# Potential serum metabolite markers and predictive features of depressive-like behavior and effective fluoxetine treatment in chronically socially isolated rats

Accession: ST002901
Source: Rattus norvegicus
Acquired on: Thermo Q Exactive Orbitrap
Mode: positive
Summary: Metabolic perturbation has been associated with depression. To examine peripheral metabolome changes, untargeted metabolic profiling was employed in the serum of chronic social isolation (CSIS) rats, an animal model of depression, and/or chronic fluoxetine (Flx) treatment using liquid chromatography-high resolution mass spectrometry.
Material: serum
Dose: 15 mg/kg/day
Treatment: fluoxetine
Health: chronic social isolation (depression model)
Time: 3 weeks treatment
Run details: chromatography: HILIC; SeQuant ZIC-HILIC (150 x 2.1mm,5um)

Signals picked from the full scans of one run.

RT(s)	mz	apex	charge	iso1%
530	80.0493	1.2e6	-	-
530	160.1327	8.5e5	-	-
530	132.1185	6.1e5	-	-
530	86.0988	5.4e5	-	-
530	132.0866	5.3e5	-	-
530	273.0523	4.8e5	-	-
530	91.1066	3.9e5	-	-
530	114.0911	3.6e5	-	-
530	129.1043	2.1e5	-	-
530	79.0414	1.6e5	-	-
530	120.0554	1.6e5	-	-
530	61.0285	1.3e5	-	-
533	801.6813	1.7e6	1	60
533	757.6196	1.2e6	1	50
533	759.6344	1.2e6	1	48
533	755.6039	6.1e5	-	-
533	94.0524	3.2e5	-	-
533	773.6495	2.8e5	-	-
533	829.7125	2.0e5	-	-
533	181.0138	1.5e5	-	-
536	717.5880	1.3e6	-	-
536	200.1276	6.1e5	-	-
536	171.1486	2.8e5	-	-
536	132.0446	2.0e5	-	-
536	127.0120	1.9e5	-	-
536	220.0881	1.9e5	-	-
539	380.2551	1.1e6	-	-
539	225.0864	1.4e5	-	-
539	240.0778	1.2e5	-	-
539	85.0604	9.1e4	-	-
543	606.4479	1.8e6	-	-
543	223.1071	5.4e5	-	-
543	184.0642	4.4e5	-	-
543	140.0104	2.7e5	-	-
543	158.1172	1.6e5	-	-
546	547.3573	1.8e6	-	-
546	536.3706	7.7e5	-	-
546	124.9992	2.3e5	-	-
549	524.4115	1.3e6	-	-
549	542.3232	6.2e5	1	26
549	130.5869	3.1e5	-	-
553	508.3389	9.6e5	1	39
553	502.3305	3.2e5	-	-
553	71.0711	2.7e5	-	-
553	104.1031	2.2e5	-	-
553	130.3338	2.2e5	-	-
553	71.0723	1.3e5	-	-
556	124.0831	1.6e6	-	-
556	102.0547	1.1e6	-	-
556	124.3339	5.0e5	-	-
556	130.0826	4.6e5	-	-
556	478.3292	3.5e5	-	-
559	83.0628	1.2e6	-	-
559	86.0962	8.7e5	-	-
559	538.4206	4.1e5	-	-
559	141.1019	9.8e4	-	-
563	380.2549	1.5e6	1	20
563	84.0572	1.1e6	-	-
563	221.1101	7.9e5	1	11
563	382.2704	6.9e5	-	-
563	90.0911	6.2e5	-	-
563	264.2678	2.5e5	-	-
563	810.5972	2.4e5	1	48
563	290.1223	2.3e5	-	-
563	88.0755	2.2e5	-	-
563	787.6658	1.5e5	-	-
563	85.0276	1.4e5	-	-
563	783.5702	1.1e5	-	-
566	512.3331	1.3e6	1	29
566	141.0655	1.3e6	-	-
566	168.0650	7.9e5	-	-
566	74.0963	5.5e5	-	-
566	328.1380	4.2e5	-	-
566	111.0550	4.2e5	-	-
566	123.0852	3.5e5	-	-
566	88.0391	3.4e5	-	-
566	130.1588	2.6e5	-	-
566	279.1331	2.2e5	-	-
566	146.0808	2.0e5	-	-
566	759.5707	1.8e5	-	-
566	66.0338	1.6e5	-	-
566	378.2392	1.6e5	-	-
569	157.0971	1.7e6	-	-
569	83.0576	9.5e5	-	-
569	79.0289	4.3e5	-	-
569	91.9498	2.2e5	-	-
572	102.0911	1.5e6	-	-
572	162.1012	1.1e6	-	-
572	144.0650	6.3e5	-	-
572	129.1019	5.3e5	-	-
572	74.0599	4.6e5	-	-
572	88.0503	2.7e5	-	-
576	123.0964	8.2e5	-	-
576	80.0493	6.3e5	-	-
576	213.9823	4.3e5	-	-
576	142.0859	2.1e5	-	-
576	787.6012	1.4e5	-	-
576	130.0495	1.2e5	-	-
576	97.0282	1.1e5	-	-
579	276.1432	1.7e6	1	11
579	180.0862	1.2e6	-	-
579	378.1595	8.6e5	-	-
579	76.0755	8.1e5	-	-
579	145.0492	4.5e5	-	-
579	249.0079	4.2e5	-	-
579	357.1055	3.6e5	-	-
579	592.3230	2.7e5	-	-
579	359.1029	2.5e5	-	-
579	203.0521	2.1e5	-	-
579	163.0596	1.9e5	-	-
579	79.0415	1.5e5	-	-
579	129.1041	1.0e5	-	-
582	136.0424	1.8e6	-	-
582	104.0703	6.5e5	-	-
582	413.1364	3.9e5	-	-
582	114.0911	3.2e5	-	-
582	516.1152	2.9e5	-	-
582	133.0606	1.9e5	-	-
582	240.0781	1.6e5	-	-
582	120.0652	9.3e4	-	-
585	98.0956	9.6e5	-	-
585	67.0416	4.7e5	-	-
585	112.1118	4.0e5	-	-
588	247.1281	7.0e5	-	-
588	245.1602	4.8e5	-	-
588	102.1276	1.5e5	-	-
588	297.1435	1.5e5	-	-
592	105.0421	3.5e5	-	-
592	873.0722	3.3e5	-	-
595	144.1100	1.8e6	-	-
595	301.2113	9.6e5	-	-
595	144.1121	9.3e5	-	-
595	144.1202	7.1e5	-	-
595	64.0158	5.8e5	-	-
595	878.0653	1.5e5	-	-
598	146.1082	1.7e6	-	-
598	177.0431	1.6e6	-	-
598	84.0805	1.1e6	-	-
598	552.0581	9.5e5	-	-
598	553.0571	8.8e5	-	-
598	554.0558	8.7e5	1	52
598	874.0703	4.7e5	1	58
598	391.0513	4.3e5	-	-
598	550.0606	4.2e5	-	-
598	607.0550	3.5e5	-	-
598	872.0731	3.4e5	-	-
598	606.0594	1.9e5	-	-
598	442.0578	1.9e5	-	-
598	603.0607	1.9e5	-	-
598	79.0066	1.7e5	-	-
598	870.0764	1.5e5	-	-
598	817.0724	1.4e5	-	-
601	121.0641	1.2e6	-	-
601	707.0736	1.1e6	-	-
601	118.0517	1.1e6	-	-
601	118.0719	1.0e6	-	-
601	716.0602	9.0e5	-	-
601	275.1956	8.0e5	-	-
601	285.0461	7.8e5	-	-
601	91.0540	7.6e5	-	-
601	118.0966	7.3e5	-	-
601	551.0608	7.0e5	-	-
601	156.0738	5.6e5	-	-
601	88.0634	5.6e5	-	-
601	446.0525	5.1e5	-	-
601	283.0488	4.4e5	-	-
601	718.0569	3.8e5	-	-
601	71.0369	3.6e5	-	-
601	164.0700	3.6e5	-	-
601	501.0504	3.3e5	-	-
601	232.0430	2.8e5	-	-
601	344.0398	2.3e5	-	-
601	79.2284	2.2e5	-	-
601	79.4503	2.1e5	-	-
604	174.0844	1.8e6	-	-
604	130.0673	1.4e6	-	-
604	236.1617	9.5e5	-	-
604	119.0926	7.7e5	-	-
604	295.1277	3.6e5	-	-
608	180.0861	1.8e6	-	-
608	255.1331	1.6e6	-	-
608	118.1060	5.9e5	-	-
608	85.0282	5.3e5	-	-
608	91.9496	1.1e5	-	-
611	201.9897	9.7e5	-	-
611	273.1202	7.2e5	-	-
611	110.0200	6.0e5	-	-
611	367.1488	1.6e5	-	-
614	116.0635	1.4e6	-	-
614	86.9084	1.3e6	-	-
614	174.1120	4.4e5	-	-
614	245.1599	3.0e5	-	-
614	294.0996	1.7e5	-	-
614	80.0493	1.6e5	-	-
614	66.0338	1.5e5	-	-
614	486.1953	1.5e5	-	-
614	294.1536	1.3e5	-	-
617	121.0806	1.5e6	-	-
617	79.9895	7.9e5	-	-
617	161.0997	7.8e5	-	-
